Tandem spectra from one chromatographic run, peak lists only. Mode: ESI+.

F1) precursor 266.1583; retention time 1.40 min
│ m/z │ RelativeIntensity │
│ 120.0794 │ 55 │
│ 166.0857 │ 100 │
│ 167.0898 │ 6 │
│ 219.1494 │ 5 │
│ 221.1664 │ 4 │
│ 266.1557 │ 4 │

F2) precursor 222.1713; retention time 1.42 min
│ m/z │ RelativeIntensity │
│ 121.0745 │ 13 │
│ 122.0814 │ 10 │
│ 139.0862 │ 8 │
│ 163.1232 │ 100 │
│ 164.1246 │ 10 │
│ 205.1455 │ 5 │
│ 222.1721 │ 75 │

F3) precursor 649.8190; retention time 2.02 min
│ m/z │ RelativeIntensity │
│ 110.0704 │ 8 │
│ 165.0746 │ 6 │
│ 166.0588 │ 9 │
│ 176.0843 │ 5 │
│ 181.0952 │ 6 │
│ 193.1104 │ 8 │
│ 195.1101 │ 5 │
│ 204.0733 │ 5 │
│ 207.1208 │ 7 │
│ 217.1184 │ 36 │
│ 221.1029 │ 25 │
│ 235.1180 │ 16 │
│ 244.1315 │ 6 │
│ 266.1255 │ 9 │
│ 278.1432 │ 5 │
│ 285.1012 │ 23 │
│ 294.1228 │ 6 │
│ 310.1436 │ 13 │
│ 314.1712 │ 100 │
│ 315.1713 │ 15 │
│ 345.1703 │ 6 │
│ 349.1620 │ 10 │
│ 363.1777 │ 10 │
│ 388.1618 │ 6 │
│ 413.1595 │ 17 │
│ 414.1610 │ 5 │
│ 493.2393 │ 18 │
│ 493.7412 │ 12 │
│ 494.2365 │ 6 │
│ 507.7628 │ 8 │
│ 524.3055 │ 6 │
│ 541.7623 │ 8 │
│ 542.2614 │ 11 │
│ 617.8157 │ 7 │
│ 648.3132 │ 7 │
│ 649.8177 │ 86 │

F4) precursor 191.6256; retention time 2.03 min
│ m/z │ RelativeIntensity │
│ 83.0582 │ 7 │
│ 86.0945 │ 67 │
│ 93.0425 │ 11 │
│ 110.0701 │ 100 │
│ 138.0671 │ 9 │
│ 156.0777 │ 7 │
│ 166.0602 │ 7 │
│ 167.0632 │ 5 │
│ 178.1325 │ 10 │

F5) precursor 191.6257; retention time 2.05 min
│ m/z │ RelativeIntensity │
│ 83.0586 │ 13 │
│ 86.0945 │ 100 │
│ 87.0998 │ 4 │
│ 93.0436 │ 5 │
│ 110.0697 │ 93 │
│ 132.1019 │ 5 │
│ 138.0652 │ 11 │
│ 156.0773 │ 4 │
│ 166.0614 │ 12 │
│ 178.1358 │ 7 │

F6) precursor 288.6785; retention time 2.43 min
│ m/z │ RelativeIntensity │
│ 86.0951 │ 26 │
│ 110.0699 │ 100 │
│ 111.0725 │ 7 │
│ 116.0695 │ 84 │
│ 117.0726 │ 5 │
│ 161.1084 │ 4 │
│ 178.1332 │ 23 │
│ 223.1549 │ 39 │
│ 224.1563 │ 5 │
│ 251.1499 │ 52 │
│ 252.1526 │ 9 │

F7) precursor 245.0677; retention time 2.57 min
│ m/z │ RelativeIntensity │
│ 98.0351 │ 9 │
│ 120.0502 │ 47 │
│ 121.0539 │ 4 │
│ 153.0275 │ 4 │
│ 154.0352 │ 33 │
│ 155.0370 │ 2 │
│ 172.0687 │ 6 │
│ 217.0793 │ 9 │
│ 245.0678 │ 100 │

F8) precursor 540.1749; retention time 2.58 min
│ m/z │ RelativeIntensity │
│ 86.0739 │ 21 │
│ 126.0230 │ 6 │
│ 141.0667 │ 8 │
│ 155.0782 │ 9 │
│ 183.0676 │ 9 │
│ 183.1039 │ 13 │
│ 195.0637 │ 4 │
│ 200.0895 │ 62 │
│ 201.0909 │ 7 │
│ 211.0917 │ 12 │
│ 215.0853 │ 100 │
│ 216.0883 │ 12 │
│ 228.0773 │ 17 │
│ 294.1086 │ 5 │
│ 308.1208 │ 9 │
│ 316.1085 │ 8 │
│ 391.1351 │ 4 │
│ 409.1428 │ 7 │
│ 418.1350 │ 5 │
│ 537.1725 │ 7 │

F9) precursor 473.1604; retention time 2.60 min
│ m/z │ RelativeIntensity │
│ 120.0504 │ 6 │
│ 217.0804 │ 16 │
│ 229.0985 │ 100 │
│ 230.1013 │ 11 │
│ 245.0688 │ 12 │
│ 376.1313 │ 7 │
│ 473.1601 │ 9 │

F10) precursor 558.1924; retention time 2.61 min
│ m/z │ RelativeIntensity │
│ 263.0749 │ 29 │
│ 264.0771 │ 4 │
│ 360.1039 │ 100 │
│ 361.1068 │ 22 │

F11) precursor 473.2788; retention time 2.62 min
│ m/z │ RelativeIntensity │
│ 120.0803 │ 7 │
│ 217.1353 │ 12 │
│ 229.1561 │ 100 │
│ 230.1591 │ 12 │
│ 245.1300 │ 12 │
│ 376.2250 │ 7 │
│ 473.2807 │ 9 │

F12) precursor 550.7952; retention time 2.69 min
│ m/z │ RelativeIntensity │
│ 127.0864 │ 5 │
│ 133.0610 │ 4 │
│ 136.0757 │ 23 │
│ 155.0818 │ 15 │
│ 183.1498 │ 8 │
│ 213.0878 │ 9 │
│ 217.1345 │ 12 │
│ 230.1147 │ 100 │
│ 231.1169 │ 11 │
│ 235.1448 │ 16 │
│ 245.1298 │ 8 │
│ 263.1401 │ 9 │
│ 337.2249 │ 11 │
│ 365.2208 │ 18 │

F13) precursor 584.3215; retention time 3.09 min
│ m/z │ RelativeIntensity │
│ 86.0943 │ 34 │
│ 98.0582 │ 12 │
│ 116.0708 │ 37 │
│ 120.0793 │ 18 │
│ 146.0345 │ 34 │
│ 147.0365 │ 12 │
│ 148.0768 │ 12 │
│ 153.0658 │ 11 │
│ 154.0851 │ 11 │
│ 164.0462 │ 53 │
│ 169.1305 │ 13 │
│ 183.1499 │ 44 │
│ 186.1006 │ 12 │
│ 209.0950 │ 14 │
│ 211.1442 │ 46 │
│ 215.1406 │ 32 │
│ 217.1345 │ 13 │
│ 229.1530 │ 37 │
│ 230.1140 │ 62 │
│ 230.1568 │ 13 │
│ 231.1252 │ 82 │
│ 233.1311 │ 13 │
│ 245.1245 │ 12 │
│ 259.1203 │ 56 │
│ 263.1409 │ 16 │
│ 273.1608 │ 20 │
│ 301.1326 │ 13 │
│ 326.2068 │ 100 │
│ 327.2165 │ 15 │
│ 331.2011 │ 13 │
│ 356.1302 │ 12 │
│ 356.1724 │ 79 │
│ 357.1704 │ 22 │
│ 360.1943 │ 43 │
│ 361.1897 │ 19 │
│ 466.2863 │ 14 │

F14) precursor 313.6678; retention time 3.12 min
│ m/z │ RelativeIntensity │
│ 86.0950 │ 24 │
│ 116.0702 │ 85 │
│ 117.0739 │ 8 │
│ 132.0516 │ 4 │
│ 160.0502 │ 19 │
│ 178.0599 │ 91 │
│ 179.0650 │ 6 │
│ 183.1493 │ 11 │
│ 188.0447 │ 15 │
│ 206.0558 │ 57 │
│ 207.0598 │ 6 │
│ 217.0748 │ 5 │
│ 255.1251 │ 4 │
│ 273.1335 │ 100 │
│ 274.1366 │ 16 │
│ 301.1299 │ 56 │
│ 302.1326 │ 13 │

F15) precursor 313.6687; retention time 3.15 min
│ m/z │ RelativeIntensity │
│ 86.0951 │ 19 │
│ 116.0697 │ 77 │
│ 117.0727 │ 5 │
│ 132.0550 │ 5 │
│ 160.0501 │ 19 │
│ 178.0606 │ 88 │
│ 179.0639 │ 12 │
│ 183.1496 │ 5 │
│ 188.0447 │ 10 │
│ 205.0706 │ 5 │
│ 206.0555 │ 64 │
│ 207.0573 │ 6 │
│ 255.1266 │ 5 │
│ 273.1347 │ 100 │
│ 274.1373 │ 15 │
│ 301.1283 │ 58 │
│ 302.1318 │ 11 │

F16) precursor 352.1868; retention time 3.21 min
│ m/z │ RelativeIntensity │
│ 84.0457 │ 10 │
│ 86.0965 │ 5 │
│ 116.0715 │ 6 │
│ 119.0589 │ 6 │
│ 123.0571 │ 9 │
│ 125.0698 │ 5 │
│ 128.0643 │ 6 │
│ 136.0611 │ 6 │
│ 137.1075 │ 7 │
│ 148.0754 │ 5 │
│ 150.0648 │ 5 │
│ 161.1057 │ 5 │
│ 163.0619 │ 5 │
│ 168.1219 │ 5 │
│ 170.0553 │ 5 │
│ 174.1185 │ 6 │
│ 178.1236 │ 5 │
│ 179.1175 │ 94 │
│ 188.0686 │ 8 │
│ 188.1224 │ 6 │
│ 193.1295 │ 14 │
│ 194.1103 │ 8 │
│ 206.0715 │ 5 │
│ 208.0712 │ 6 │
│ 215.0786 │ 5 │
│ 221.1286 │ 5 │
│ 222.1295 │ 5 │
│ 235.1064 │ 100 │
│ 235.1775 │ 9 │
│ 236.1095 │ 24 │
│ 276.2074 │ 6 │
│ 278.1872 │ 5 │
│ 280.1180 │ 7 │
│ 305.1225 │ 5 │
│ 309.1488 │ 6 │
│ 352.1884 │ 56 │

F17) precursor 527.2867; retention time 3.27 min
│ m/z │ RelativeIntensity │
│ 172.0764 │ 16 │
│ 185.0486 │ 5 │
│ 200.0702 │ 100 │
│ 201.0754 │ 11 │
│ 229.1542 │ 18 │
│ 271.1437 │ 30 │
│ 272.1478 │ 6 │
│ 299.1383 │ 39 │

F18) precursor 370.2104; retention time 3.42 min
│ m/z │ RelativeIntensity │
│ 86.0952 │ 17 │
│ 132.1010 │ 5 │
│ 160.0504 │ 10 │
│ 178.0605 │ 44 │
│ 183.1485 │ 21 │
│ 188.0456 │ 9 │
│ 206.0556 │ 32 │
│ 207.0566 │ 4 │
│ 211.1441 │ 9 │
│ 229.1545 │ 93 │
│ 230.1585 │ 13 │
│ 273.1344 │ 100 │
│ 274.1363 │ 17 │
│ 301.1294 │ 94 │
│ 302.1330 │ 14 │

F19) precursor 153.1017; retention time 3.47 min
│ m/z │ RelativeIntensity │
│ 81.0524 │ 3 │
│ 84.0794 │ 4 │
│ 97.9821 │ 2 │
│ 107.0637 │ 6 │
│ 110.0839 │ 4 │
│ 112.0071 │ 3 │
│ 113.9533 │ 3 │
│ 116.0030 │ 3 │
│ 120.0679 │ 6 │
│ 122.0826 │ 2 │
│ 123.0891 │ 24 │
│ 124.0861 │ 4 │
│ 127.0844 │ 4 │
│ 135.0929 │ 13 │
│ 136.0767 │ 4 │
│ 136.0943 │ 2 │
│ 153.1037 │ 100 │

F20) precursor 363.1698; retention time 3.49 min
│ m/z │ RelativeIntensity │
│ 94.0278 │ 6 │
│ 102.0552 │ 5 │
│ 107.0469 │ 6 │
│ 116.0704 │ 9 │
│ 130.0612 │ 5 │
│ 130.9999 │ 5 │
│ 131.0490 │ 13 │
│ 148.0747 │ 100 │
│ 149.0246 │ 7 │
│ 149.0810 │ 9 │
│ 167.0320 │ 7 │
│ 199.1107 │ 5 │
│ 205.1351 │ 5 │
│ 229.1498 │ 5 │
│ 239.1305 │ 5 │
│ 242.0779 │ 51 │
│ 243.1124 │ 5 │
│ 252.1195 │ 5 │
│ 266.1313 │ 9 │
│ 266.8717 │ 6 │
│ 275.0910 │ 5 │
│ 284.1444 │ 5 │
│ 285.1137 │ 6 │
│ 288.1380 │ 8 │
│ 289.1511 │ 7 │
│ 293.1125 │ 5 │
│ 299.0556 │ 5 │
│ 303.1302 │ 5 │
│ 315.1473 │ 10 │
│ 317.1003 │ 9 │
│ 324.1875 │ 5 │
│ 326.2072 │ 5 │
│ 337.2165 │ 8 │
│ 341.1497 │ 6 │
│ 361.1596 │ 9 │
│ 363.1732 │ 65 │

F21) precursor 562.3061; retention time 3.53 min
│ m/z │ RelativeIntensity │
│ 84.0422 │ 12 │
│ 98.0573 │ 20 │
│ 118.0855 │ 11 │
│ 120.0824 │ 14 │
│ 137.1076 │ 20 │
│ 155.0835 │ 11 │
│ 176.0745 │ 10 │
│ 193.1696 │ 27 │
│ 199.1073 │ 15 │
│ 217.1327 │ 43 │
│ 221.1629 │ 47 │
│ 227.1001 │ 11 │
│ 229.1513 │ 31 │
│ 233.1266 │ 11 │
│ 245.1322 │ 11 │
│ 247.1317 │ 17 │
│ 249.1613 │ 100 │
│ 250.1671 │ 11 │
│ 295.1675 │ 29 │
│ 311.7203 │ 11 │
│ 312.1913 │ 42 │
│ 318.1842 │ 16 │
│ 326.1753 │ 10 │
│ 340.6901 │ 11 │
│ 341.1977 │ 10 │
│ 344.1825 │ 46 │
│ 345.1950 │ 20 │
│ 358.2114 │ 16 │
│ 360.1910 │ 10 │
│ 392.2153 │ 30 │
│ 396.7051 │ 12 │
│ 403.1633 │ 11 │
│ 455.3043 │ 21 │
│ 465.2197 │ 11 │
│ 486.2550 │ 11 │
│ 539.2890 │ 29 │

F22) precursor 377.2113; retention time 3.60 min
│ m/z │ RelativeIntensity │
│ 85.0582 │ 13 │
│ 86.0971 │ 18 │
│ 98.0612 │ 12 │
│ 103.0520 │ 26 │
│ 107.0585 │ 17 │
│ 120.0803 │ 100 │
│ 132.0698 │ 15 │
│ 146.0721 │ 19 │
│ 148.0741 │ 83 │
│ 149.0126 │ 13 │
│ 149.0776 │ 38 │
│ 162.0948 │ 14 │
│ 166.0854 │ 85 │
│ 174.0673 │ 16 │
│ 183.1517 │ 13 │
│ 184.1306 │ 23 │
│ 185.1361 │ 14 │
│ 192.0837 │ 19 │
│ 193.1102 │ 12 │
│ 202.9991 │ 12 │
│ 220.0694 │ 38 │
│ 229.1491 │ 57 │
│ 230.1595 │ 13 │
│ 235.1802 │ 15 │
│ 256.0998 │ 29 │
│ 267.0557 │ 12 │
│ 275.0803 │ 14 │
│ 285.1076 │ 13 │
│ 287.1512 │ 66 │
│ 289.1036 │ 17 │
│ 300.1308 │ 14 │
│ 315.1456 │ 68 │
│ 316.1483 │ 18 │
│ 331.1115 │ 14 │
│ 355.6591 │ 15 │
│ 364.6508 │ 38 │

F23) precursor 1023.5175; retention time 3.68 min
│ m/z │ RelativeIntensity │
│ 195.0753 │ 3 │
│ 229.1509 │ 2 │
│ 257.1293 │ 2 │
│ 285.1175 │ 3 │
│ 292.1270 │ 3 │
│ 293.1246 │ 3 │
│ 342.1658 │ 2 │
│ 362.1658 │ 2 │
│ 369.1802 │ 4 │
│ 371.1815 │ 3 │
│ 376.2000 │ 2 │
│ 393.1912 │ 3 │
│ 402.1848 │ 5 │
│ 403.1878 │ 3 │
│ 405.2107 │ 5 │
│ 439.2046 │ 2 │
│ 444.1808 │ 2 │
│ 466.1697 │ 2 │
│ 466.2158 │ 2 │
│ 534.2324 │ 4 │
│ 536.2492 │ 4 │
│ 537.2651 │ 2 │
│ 556.2569 │ 3 │
│ 583.3203 │ 5 │
│ 613.3014 │ 7 │
│ 614.3089 │ 3 │
│ 649.3400 │ 4 │
│ 650.3277 │ 3 │
│ 699.3127 │ 2 │
│ 700.3193 │ 2 │
│ 767.3641 │ 2 │
│ 767.4054 │ 2 │
│ 813.3952 │ 7 │
│ 910.4361 │ 19 │
│ 911.4455 │ 14 │
│ 1023.5207 │ 100 │

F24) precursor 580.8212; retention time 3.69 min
│ m/z │ RelativeIntensity │
│ 84.0453 │ 6 │
│ 86.0938 │ 11 │
│ 120.0804 │ 6 │
│ 179.1543 │ 12 │
│ 199.1062 │ 5 │
│ 207.1469 │ 15 │
│ 208.1508 │ 5 │
│ 227.1024 │ 12 │
│ 235.1442 │ 100 │
│ 236.1443 │ 9 │
│ 245.1142 │ 6 │
│ 344.1810 │ 21 │
│ 455.2642 │ 4 │
│ 555.3274 │ 5 │

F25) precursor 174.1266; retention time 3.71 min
│ m/z │ RelativeIntensity │
│ 82.9802 │ 4 │
│ 131.9284 │ 11 │
│ 132.0824 │ 15 │
│ 133.9255 │ 5 │
│ 136.1109 │ 12 │
│ 144.0776 │ 23 │
│ 161.0988 │ 11 │
│ 174.1265 │ 100 │

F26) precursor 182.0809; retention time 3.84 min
│ m/z │ RelativeIntensity │
│ 86.0930 │ 4 │
│ 95.0038 │ 8 │
│ 96.0789 │ 6 │
│ 98.9860 │ 8 │
│ 105.0357 │ 10 │
│ 109.1046 │ 8 │
│ 135.0908 │ 6 │
│ 136.0981 │ 3 │
│ 137.0301 │ 7 │
│ 137.0989 │ 6 │
│ 138.0635 │ 7 │
│ 139.0656 │ 7 │
│ 140.9454 │ 6 │
│ 141.1225 │ 6 │
│ 146.0572 │ 5 │
│ 155.1146 │ 14 │
│ 155.9761 │ 6 │
│ 156.0642 │ 7 │
│ 156.1057 │ 3 │
│ 159.9656 │ 11 │
│ 164.0712 │ 16 │
│ 165.0995 │ 10 │
│ 170.0708 │ 6 │
│ 172.0320 │ 6 │
│ 172.0692 │ 8 │
│ 176.9784 │ 6 │
│ 177.0588 │ 5 │
│ 182.0776 │ 100 │

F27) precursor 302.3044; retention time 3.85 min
│ m/z │ RelativeIntensity │
│ 100.9840 │ 4 │
│ 106.0833 │ 10 │
│ 107.0680 │ 4 │
│ 111.1156 │ 3 │
│ 112.0267 │ 5 │
│ 143.0723 │ 3 │
│ 170.0598 │ 6 │
│ 185.0447 │ 5 │
│ 191.0900 │ 3 │
│ 200.0313 │ 5 │
│ 219.0191 │ 5 │
│ 223.0471 │ 3 │
│ 226.9350 │ 6 │
│ 243.0556 │ 6 │
│ 245.0886 │ 8 │
│ 257.3028 │ 5 │
│ 261.0706 │ 4 │
│ 270.1823 │ 3 │
│ 280.9980 │ 4 │
│ 284.2947 │ 4 │
│ 293.9147 │ 5 │
│ 296.0996 │ 6 │
│ 302.3073 │ 100 │

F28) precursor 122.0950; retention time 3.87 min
│ m/z │ RelativeIntensity │
│ 98.0172 │ 11 │
│ 105.0294 │ 5 │
│ 105.0679 │ 100 │
│ 106.0371 │ 7 │
│ 122.0975 │ 6 │

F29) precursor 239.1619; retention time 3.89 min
│ m/z │ RelativeIntensity │
│ 84.0791 │ 6 │
│ 86.1004 │ 4 │
│ 95.0857 │ 6 │
│ 99.0459 │ 8 │
│ 110.0728 │ 10 │
│ 123.0457 │ 12 │
│ 126.0511 │ 9 │
│ 127.1506 │ 10 │
│ 132.9285 │ 4 │
│ 133.0612 │ 10 │
│ 142.0399 │ 14 │
│ 143.0413 │ 9 │
│ 160.0942 │ 8 │
│ 170.9580 │ 11 │
│ 178.0851 │ 11 │
│ 181.0807 │ 8 │
│ 182.1083 │ 7 │
│ 192.0903 │ 6 │
│ 197.1359 │ 8 │
│ 198.1296 │ 16 │
│ 207.0300 │ 8 │
│ 211.1399 │ 5 │
│ 212.0068 │ 11 │
│ 214.9785 │ 9 │
│ 239.1630 │ 100 │

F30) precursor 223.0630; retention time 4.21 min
│ m/z │ RelativeIntensity │
│ 110.0819 │ 34 │
│ 118.9437 │ 61 │
│ 149.0092 │ 64 │
│ 149.1041 │ 56 │
│ 150.1345 │ 48 │
│ 150.9652 │ 31 │
│ 163.1493 │ 41 │
│ 163.9643 │ 23 │
│ 169.0333 │ 26 │
│ 170.9632 │ 31 │
│ 173.0084 │ 34 │
│ 175.9562 │ 49 │
│ 178.1227 │ 49 │
│ 183.0787 │ 43 │
│ 183.1169 │ 36 │
│ 186.0271 │ 71 │
│ 198.9780 │ 41 │
│ 200.9605 │ 39 │
│ 206.9927 │ 38 │
│ 209.0115 │ 100 │
│ 209.9987 │ 20 │
│ 210.1278 │ 25 │
│ 212.0486 │ 31 │

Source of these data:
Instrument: maXis 4G
Study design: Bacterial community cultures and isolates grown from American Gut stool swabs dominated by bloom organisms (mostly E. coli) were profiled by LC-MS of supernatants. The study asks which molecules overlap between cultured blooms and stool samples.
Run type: blank
Title: AMG Bloom Attack
MassIVE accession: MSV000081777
